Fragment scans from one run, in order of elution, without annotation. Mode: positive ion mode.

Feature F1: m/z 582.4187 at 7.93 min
161.136	30
198.078	30
225.108	26
292.317	32
420.209	27
439.320	30
443.316	41
517.384	70
518.392	30
530.106	27
579.424	100
579.474	63
580.430	60
580.885	28

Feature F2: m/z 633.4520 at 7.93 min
209.077	62
225.072	43
226.958	29
291.193	29
333.200	42
347.219	36
349.151	44
352.171	29
358.908	29
393.291	42
429.300	40
477.354	55
615.412	39
631.435	100

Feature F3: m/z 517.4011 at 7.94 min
107.967	3
119.103	4
137.098	3
145.124	3
168.862	3
181.130	3
189.097	4
191.102	3
233.116	5
261.146	100
262.149	20
263.151	4
419.314	4
515.367	6

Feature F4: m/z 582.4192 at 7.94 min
183.102	32
215.130	34
226.950	31
266.828	31
396.375	39
458.817	31
517.360	42
517.387	35
520.366	30
544.037	32
561.456	31
579.419	100
579.897	30
580.426	89

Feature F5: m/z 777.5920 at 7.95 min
207.141	20
217.106	20
296.158	20
345.205	20
361.259	23
363.277	20
463.339	20
491.327	20
519.291	23
714.524	20
773.518	43
774.521	54
775.525	100
775.984	20

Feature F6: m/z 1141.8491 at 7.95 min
130.018	58
214.157	59
217.051	72
226.953	72
294.255	69
327.244	63
531.358	91
542.336	58
589.410	100
618.257	59
631.455	64
637.430	68
661.507	81
747.464	67

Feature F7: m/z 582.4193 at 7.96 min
171.126	22
225.158	21
237.119	21
247.121	21
261.180	23
347.221	21
395.373	35
493.358	21
517.381	27
563.886	21
571.486	21
579.422	100
579.472	36
580.426	35

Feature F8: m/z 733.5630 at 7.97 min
131.074	31
177.050	26
233.074	38
349.268	27
401.230	44
431.272	26
477.252	30
477.356	54
568.158	27
595.881	39
623.472	30
730.492	36
730.678	27
731.480	100

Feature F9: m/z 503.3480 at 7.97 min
126.986	47
131.060	47
158.967	60
199.974	72
249.152	47
259.082	60
327.853	52
349.265	55
390.266	55
401.451	57
445.320	49
459.294	52
501.329	54
501.365	100

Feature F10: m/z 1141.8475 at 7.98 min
211.100	70
233.117	61
275.126	61
333.172	77
418.222	61
480.222	61
574.442	58
617.426	100
619.442	72
633.425	66
652.444	58
973.334	60
1139.675	65
1139.784	94

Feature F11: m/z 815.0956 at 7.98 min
160.914	35
245.152	34
279.151	35
306.138	36
381.196	34
419.214	33
487.304	37
503.341	53
759.498	46
798.640	33
811.579	57
812.551	33
812.590	65
813.544	100

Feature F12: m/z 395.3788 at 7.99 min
105.068	100
109.103	33
115.051	26
117.071	27
119.086	36
129.071	38
131.085	41
137.138	24
143.089	25
144.095	31
145.102	82
147.117	32
159.119	71
185.134	25

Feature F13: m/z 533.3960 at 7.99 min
184.933	48
207.144	72
215.114	59
249.116	85
263.163	44
275.129	46
280.162	45
318.228	53
355.272	50
412.317	46
447.190	48
463.340	44
524.498	45
531.365	100

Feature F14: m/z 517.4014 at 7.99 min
54.047	5
95.082	3
133.099	5
205.082	4
211.000	4
214.868	4
227.042	4
235.101	4
261.147	100
262.148	12
263.145	4
361.268	4
447.317	3
515.373	5

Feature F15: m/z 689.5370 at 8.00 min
243.130	34
267.117	50
317.171	50
333.163	34
361.209	33
361.233	41
391.222	58
433.228	47
433.287	40
434.220	38
667.466	36
671.435	35
686.484	60
687.475	100

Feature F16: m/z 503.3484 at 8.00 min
158.962	50
223.135	50
233.123	45
263.131	44
264.164	40
321.856	39
322.088	44
383.332	42
397.897	41
410.825	41
411.910	46
443.351	53
500.358	53
501.352	100

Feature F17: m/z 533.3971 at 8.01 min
93.068	17
121.064	20
163.940	19
177.090	23
179.072	20
223.125	18
249.106	100
279.158	31
416.295	19
425.074	18
465.319	17
488.380	18
489.361	17
531.375	31

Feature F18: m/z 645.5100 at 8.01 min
81.055	16
187.085	17
223.132	16
261.141	18
315.152	19
327.198	17
345.214	23
347.214	18
348.223	20
359.026	17
391.190	18
577.404	23
642.163	20
643.463	100

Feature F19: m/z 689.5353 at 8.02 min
161.053	42
233.078	40
267.117	41
331.148	43
333.165	35
433.217	99
435.228	46
504.320	40
505.347	36
547.382	73
645.459	55
671.455	53
687.448	100
687.467	90

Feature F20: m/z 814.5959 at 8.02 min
104.996	44
226.949	59
263.160	44
367.226	45
443.230	45
457.330	69
492.268	43
533.356	61
679.457	50
806.110	44
810.871	56
811.570	91
812.558	100
812.695	48

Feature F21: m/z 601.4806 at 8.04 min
183.065	23
273.109	31
296.193	22
319.151	35
321.178	26
329.244	35
345.203	100
346.217	48
347.170	26
533.377	74
534.386	34
536.392	24
599.422	36
599.586	27

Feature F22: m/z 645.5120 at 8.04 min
109.098	46
148.083	30
305.168	30
317.169	51
331.154	31
347.216	60
389.197	42
391.245	44
402.272	30
477.347	33
535.389	33
585.404	40
641.447	37
643.458	100

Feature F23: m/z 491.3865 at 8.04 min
117.065	44
132.062	55
152.083	45
208.879	36
209.132	37
217.047	35
226.949	42
236.133	48
278.119	35
287.166	37
289.827	36
482.548	42
489.292	44
489.361	100

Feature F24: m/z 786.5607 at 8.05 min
125.097	30
226.948	38
433.243	30
433.276	30
447.927	33
491.355	36
534.377	32
717.440	38
720.500	61
721.503	41
782.545	39
783.553	100
783.866	33
784.595	41

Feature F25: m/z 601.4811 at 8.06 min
158.957	29
163.070	31
163.111	29
240.101	28
319.204	31
345.200	74
365.136	29
411.357	33
466.804	29
533.379	100
534.392	43
535.665	28
599.450	80
599.943	31

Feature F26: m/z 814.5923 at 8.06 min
309.138	38
319.185	34
323.146	35
430.916	37
477.366	41
533.374	100
561.441	41
563.367	39
759.507	45
771.507	39
807.263	36
811.531	57
811.874	38
812.638	59

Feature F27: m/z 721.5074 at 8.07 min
211.093	12
226.953	16
261.112	14
323.157	11
393.065	11
437.218	25
451.327	14
533.374	21
534.401	15
553.349	11
561.392	14
717.490	36
718.493	25
719.509	100

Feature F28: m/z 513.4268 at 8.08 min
111.080	56
149.100	72
155.184	76
158.006	71
235.134	72
243.086	57
282.775	57
338.159	57
392.139	82
424.516	60
452.344	64
457.371	71
511.391	100
511.437	62

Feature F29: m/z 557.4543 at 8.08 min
133.106	33
137.123	29
165.039	28
208.121	27
299.188	28
301.137	100
302.146	44
305.179	28
314.010	29
331.768	28
409.802	28
416.264	27
482.081	29
539.298	30

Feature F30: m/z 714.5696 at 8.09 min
105.071	8
109.100	9
119.087	11
121.101	8
250.250	8
262.253	100
263.255	24
280.266	13
433.219	10
516.474	18
517.488	15
534.483	19
535.494	8
711.507	8

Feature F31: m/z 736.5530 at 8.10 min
233.079	89
234.087	76
267.143	47
392.216	44
415.194	52
485.272	47
533.374	47
663.455	47
671.426	52
733.490	69
734.504	96
734.548	60
734.564	100
734.820	73

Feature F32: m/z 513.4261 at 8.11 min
147.047	40
213.070	37
261.113	42
276.841	42
302.233	41
363.225	55
383.212	41
433.960	48
443.312	38
456.155	35
495.061	41
510.390	35
510.857	36
511.396	100

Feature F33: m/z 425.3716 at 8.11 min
103.053	54
107.101	60
149.096	69
158.109	55
159.083	69
174.104	61
175.132	66
213.117	61
215.148	65
235.211	59
269.192	58
271.208	69
351.299	63
423.383	100

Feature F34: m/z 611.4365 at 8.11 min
125.088	31
202.930	30
267.153	33
357.195	40
372.228	31
547.429	46
577.392	43
607.893	41
608.445	69
608.507	50
608.749	57
609.086	100
609.430	97
609.765	49

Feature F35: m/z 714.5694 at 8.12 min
119.088	26
211.101	27
212.093	24
231.100	28
262.252	100
263.252	27
347.189	27
401.233	30
433.216	23
443.314	24
461.242	24
516.491	23
535.394	25
623.469	37

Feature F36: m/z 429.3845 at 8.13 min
105.071	39
107.050	58
107.085	67
109.100	52
121.065	51
145.105	51
157.101	61
159.119	100
173.131	46
175.114	55
197.133	44
393.350	51
411.359	86
412.369	59

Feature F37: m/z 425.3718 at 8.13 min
117.072	46
123.079	44
133.037	46
135.117	62
145.099	76
159.116	46
164.006	47
173.148	48
179.099	42
213.160	67
219.133	46
253.113	42
393.358	54
411.356	100

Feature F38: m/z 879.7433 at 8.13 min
226.949	5
252.883	3
385.227	4
401.225	4
451.354	100
452.360	30
453.362	9
469.363	12
470.363	7
563.356	4
809.599	3
860.245	4
876.583	4
877.597	6

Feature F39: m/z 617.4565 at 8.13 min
207.136	22
223.099	31
233.116	27
261.074	23
262.149	23
263.166	23
303.156	39
309.194	29
333.165	82
359.185	31
361.197	62
362.197	46
477.350	22
615.424	100

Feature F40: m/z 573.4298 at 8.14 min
154.079	8
167.100	7
233.115	9
291.163	8
299.158	11
315.163	12
317.174	100
318.177	15
319.192	9
384.283	8
396.392	8
455.315	7
571.400	31
571.461	22

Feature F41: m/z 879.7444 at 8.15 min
265.963	11
429.375	9
451.355	100
452.360	47
454.814	6
469.362	27
470.361	8
522.306	7
546.034	6
621.354	6
715.461	7
860.933	6
875.573	18
877.578	10

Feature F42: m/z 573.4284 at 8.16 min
259.874	3
315.164	6
317.173	100
318.174	20
319.176	4
320.186	3
571.408	5
571.468	5

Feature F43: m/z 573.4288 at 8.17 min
315.158	9
317.172	100
318.174	23
319.177	4
571.396	5

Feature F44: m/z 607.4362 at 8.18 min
153.090	64
163.111	31
168.016	30
225.087	35
321.169	38
331.176	33
337.205	37
457.311	33
469.343	39
495.282	41
537.413	32
563.934	40
604.416	87
605.435	100

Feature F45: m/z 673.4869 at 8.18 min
193.078	25
317.174	74
343.228	21
348.214	36
399.214	31
415.204	42
416.218	21
417.225	100
418.224	39
419.241	26
515.362	21
549.377	21
671.462	64
671.567	25

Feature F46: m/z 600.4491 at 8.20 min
173.154	16
214.159	11
317.174	100
318.177	16
333.175	12
345.201	24
346.212	9
487.329	10
531.410	12
534.368	9
596.898	9
597.432	18
597.466	23
597.914	10

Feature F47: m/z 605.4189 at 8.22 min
133.062	33
147.138	25
161.059	54
207.064	64
225.073	28
321.167	27
347.218	49
433.253	46
493.271	35
494.260	33
545.374	37
546.399	27
602.454	24
603.424	100

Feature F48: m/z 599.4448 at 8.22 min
262.148	9
316.924	9
317.172	100
318.176	36
328.231	9
333.174	12
347.187	8
347.216	8
355.298	9
464.826	9
485.371	8
596.394	26
596.895	18
597.413	22

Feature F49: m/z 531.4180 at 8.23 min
93.074	6
146.129	6
153.132	6
158.965	8
181.015	6
217.145	5
223.809	6
234.114	6
239.094	6
261.148	28
262.145	14
275.162	100
276.165	15
277.172	13

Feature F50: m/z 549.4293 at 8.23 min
95.086	12
123.077	12
123.103	15
171.045	14
193.244	13
227.246	13
235.129	11
309.264	12
316.135	16
376.221	12
433.317	12
475.376	15
547.395	100
547.470	12

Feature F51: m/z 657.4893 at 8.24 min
151.078	17
211.093	70
233.073	43
261.144	21
305.178	31
317.180	30
373.204	19
401.230	100
405.225	23
445.279	17
469.362	22
469.414	17
470.377	29
655.454	35

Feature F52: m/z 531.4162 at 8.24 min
100.093	9
159.113	9
223.137	8
226.948	8
261.143	13
273.164	9
274.819	8
275.161	100
276.164	19
276.197	9
277.170	12
318.794	8
359.294	9
529.374	21

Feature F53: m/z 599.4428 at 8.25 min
191.069	7
197.122	7
287.149	8
311.297	7
317.173	100
318.172	19
337.245	7
343.220	7
345.253	7
556.347	8
565.370	7
596.898	26
597.401	18
597.439	10

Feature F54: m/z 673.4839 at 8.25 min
129.988	14
158.968	23
265.966	15
317.174	24
319.180	16
347.222	22
361.236	29
399.211	14
400.209	21
417.224	100
418.227	16
419.238	18
607.454	15
671.443	24

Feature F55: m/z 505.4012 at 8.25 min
105.943	71
186.889	67
209.158	62
221.109	54
235.121	60
242.207	58
243.114	57
249.148	61
250.163	72
275.113	64
430.280	56
442.288	68
503.312	56
503.359	100

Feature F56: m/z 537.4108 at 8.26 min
105.071	9
113.093	10
129.986	9
200.949	11
265.959	19
267.156	10
315.834	9
319.809	11
498.367	12
520.353	10
534.391	10
534.431	9
535.398	100
535.459	10

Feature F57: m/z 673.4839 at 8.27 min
233.080	25
265.965	38
317.169	32
319.233	24
347.209	46
361.236	32
379.251	31
416.226	24
417.226	100
418.236	47
419.245	32
420.245	30
561.382	36
671.449	45

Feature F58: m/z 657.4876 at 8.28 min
211.097	27
243.105	23
305.176	23
318.182	34
319.156	22
375.223	22
377.182	34
377.233	39
399.219	27
401.231	100
402.230	27
405.222	33
642.479	22
655.447	41

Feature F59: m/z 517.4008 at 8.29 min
60.945	4
88.054	4
117.065	3
158.970	4
170.058	3
171.860	4
205.088	4
233.115	100
234.118	21
235.118	6
244.017	3
308.128	3
343.202	3
515.352	7

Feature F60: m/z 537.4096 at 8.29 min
255.113	11
266.964	11
309.838	10
369.207	11
402.269	12
409.114	10
441.217	17
497.279	20
502.433	13
516.362	9
518.390	9
534.384	13
534.796	10
535.392	100

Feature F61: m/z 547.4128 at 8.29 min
65.098	59
107.099	64
131.115	55
139.089	56
183.965	53
270.240	54
280.149	62
305.071	60
307.152	55
320.253	56
327.227	64
389.367	59
532.297	63
545.420	100

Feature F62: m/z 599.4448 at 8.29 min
226.949	6
299.157	6
317.171	100
318.178	12
319.182	11
320.192	4
327.029	5
345.202	9
347.219	5
596.389	7
596.442	5
596.552	5
596.898	5
597.451	6

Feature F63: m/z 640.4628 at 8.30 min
209.079	100
273.193	35
329.140	34
334.167	39
343.187	40
412.370	41
437.816	34
537.397	57
573.395	41
637.467	85
637.952	36
638.447	66
638.586	35
638.631	53

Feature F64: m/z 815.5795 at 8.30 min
272.198	5
320.157	5
347.177	8
349.129	5
448.247	5
517.403	5
531.325	5
561.396	6
573.398	6
699.485	5
795.289	4
809.151	4
813.575	13
815.569	100

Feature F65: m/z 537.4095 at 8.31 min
179.877	8
193.133	6
200.958	6
212.139	7
225.896	7
267.157	6
283.313	6
366.320	6
376.884	6
457.429	7
478.216	6
497.279	7
534.424	7
535.396	100

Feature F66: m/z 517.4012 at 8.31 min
98.883	4
107.967	5
131.090	5
162.953	5
201.078	6
233.115	100
234.116	23
235.131	25
262.148	5
263.157	10
323.160	4
515.359	6
515.391	6
515.404	6

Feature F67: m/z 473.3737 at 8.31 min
221.977	73
243.204	61
249.949	66
278.212	76
299.171	71
304.009	71
315.333	68
316.987	75
406.828	95
412.342	58
417.287	61
429.295	64
461.718	64
471.330	100

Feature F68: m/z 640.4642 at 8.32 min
151.079	32
163.078	29
209.079	73
233.075	28
383.390	31
401.229	32
454.148	28
575.422	35
633.055	32
637.457	100
637.944	36
638.439	46
638.483	43
638.572	29

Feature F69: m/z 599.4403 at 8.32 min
173.093	8
181.950	8
197.981	8
226.951	11
235.250	9
311.204	9
317.173	100
345.198	13
347.211	12
412.313	8
595.456	15
596.412	14
596.455	23
597.422	23

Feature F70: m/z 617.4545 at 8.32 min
135.123	39
155.082	41
240.966	54
333.170	100
335.181	56
335.212	43
363.219	46
475.341	39
479.378	69
537.420	52
615.072	45
615.418	74
615.498	57
615.560	56

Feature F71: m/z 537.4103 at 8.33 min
129.988	29
130.006	40
131.088	26
198.958	27
200.949	31
221.841	27
260.781	30
265.971	38
278.185	27
349.274	29
369.264	33
379.824	31
535.260	27
535.395	100

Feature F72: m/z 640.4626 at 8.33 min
293.175	31
358.228	31
401.215	43
411.361	53
537.387	48
538.399	44
571.379	35
575.442	41
604.925	35
610.454	38
637.450	100
638.440	99
638.486	36
638.941	39

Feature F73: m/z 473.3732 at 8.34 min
128.868	49
179.136	50
184.883	53
191.102	100
252.869	41
311.200	48
326.159	43
337.208	57
342.914	49
377.189	43
418.291	55
418.344	43
431.341	55
471.347	47

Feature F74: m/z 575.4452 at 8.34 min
149.094	8
159.133	9
188.947	8
317.171	32
319.188	100
319.235	8
320.190	28
320.264	8
343.021	8
505.382	16
557.425	13
572.563	8
573.410	39
573.898	9

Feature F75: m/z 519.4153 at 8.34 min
105.089	16
176.170	13
178.086	12
185.933	12
189.127	14
219.154	13
222.804	12
233.116	58
234.118	20
235.131	100
263.157	15
305.130	12
517.348	17
517.387	28

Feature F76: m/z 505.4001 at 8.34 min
153.093	65
221.113	65
239.177	56
252.875	54
259.175	65
271.034	58
332.039	100
335.294	58
379.286	59
401.730	56
417.242	54
438.228	55
486.325	55
503.374	97

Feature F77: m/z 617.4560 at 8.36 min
109.070	9
168.937	13
179.063	13
233.117	11
240.953	9
289.134	10
303.154	11
315.154	12
331.152	27
333.166	100
334.166	22
361.199	9
527.411	10
615.418	22

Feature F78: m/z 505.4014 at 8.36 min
85.040	56
165.200	51
184.890	100
236.974	60
247.140	57
252.869	43
254.291	66
262.116	45
268.158	41
277.874	49
417.080	66
418.356	76
445.519	49
503.370	51

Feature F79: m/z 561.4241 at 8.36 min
225.120	11
243.822	14
250.950	13
251.025	12
251.180	15
281.291	13
305.170	81
306.170	30
307.200	13
308.205	16
351.299	14
357.145	16
559.410	19
561.417	100

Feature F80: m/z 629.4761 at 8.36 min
173.152	40
214.156	19
214.801	21
233.123	20
305.183	25
346.198	39
347.225	23
361.276	21
430.280	20
537.563	20
559.384	19
609.075	27
627.466	49
629.477	100

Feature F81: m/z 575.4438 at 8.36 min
129.988	47
132.909	32
285.268	31
293.166	87
305.163	30
317.174	44
317.236	29
319.184	100
320.183	57
337.095	27
346.241	31
387.225	26
573.410	78
573.537	39

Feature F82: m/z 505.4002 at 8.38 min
107.072	80
117.037	69
135.006	78
165.067	91
217.080	80
235.083	100
259.131	82
267.156	72
347.052	70
353.262	85
359.219	80
449.347	78
484.162	74
503.013	96

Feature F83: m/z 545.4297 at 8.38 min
143.089	12
209.026	10
234.781	11
247.875	11
261.146	100
262.147	42
263.151	10
271.215	10
290.180	11
328.956	10
333.175	10
455.943	10
543.288	13
543.389	11

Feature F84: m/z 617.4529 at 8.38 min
240.957	21
243.137	25
254.798	18
263.935	17
265.108	17
289.178	17
331.148	23
333.167	100
334.167	44
335.180	19
361.205	16
527.403	21
614.399	18
615.424	46

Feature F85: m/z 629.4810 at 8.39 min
148.093	14
173.158	13
185.138	14
345.203	15
375.212	17
496.824	13
561.415	27
563.424	14
625.919	16
626.409	28
626.925	18
627.413	25
627.466	29
629.477	100

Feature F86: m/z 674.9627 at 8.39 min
226.950	11
317.186	12
362.936	13
393.229	11
415.213	14
417.225	45
419.244	18
640.441	81
640.943	54
641.447	19
671.490	13
672.451	17
672.500	15
673.462	100

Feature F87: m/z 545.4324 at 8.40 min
105.079	4
106.075	4
121.099	4
159.942	4
163.119	4
177.008	4
205.049	4
261.146	100
262.149	23
314.666	4
389.301	4
505.339	5
527.376	4
543.401	8

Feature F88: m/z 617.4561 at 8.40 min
189.100	20
249.106	20
315.682	22
331.151	34
333.169	100
334.172	27
359.187	26
363.212	25
406.347	28
474.280	32
573.451	46
574.895	26
614.419	21
615.425	27

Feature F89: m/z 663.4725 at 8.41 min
226.953	13
233.076	100
287.146	11
311.295	13
317.174	16
377.222	16
405.228	11
457.329	19
505.387	29
645.484	11
660.452	11
661.472	76
661.594	16
663.469	94

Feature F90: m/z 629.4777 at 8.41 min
173.151	31
185.134	44
243.170	33
333.172	28
345.201	32
346.216	34
347.217	28
427.301	28
561.396	34
625.910	43
626.420	47
627.462	91
627.535	32
629.475	100

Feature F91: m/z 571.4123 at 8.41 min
174.877	19
247.096	19
261.144	16
262.144	16
298.923	19
317.172	100
319.190	47
393.167	20
415.320	47
416.316	16
457.319	21
568.894	16
569.400	22
571.406	23

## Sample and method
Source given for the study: LapTop
Mass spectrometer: maXis
Study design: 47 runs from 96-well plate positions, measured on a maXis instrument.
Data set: LapTop v2
MassIVE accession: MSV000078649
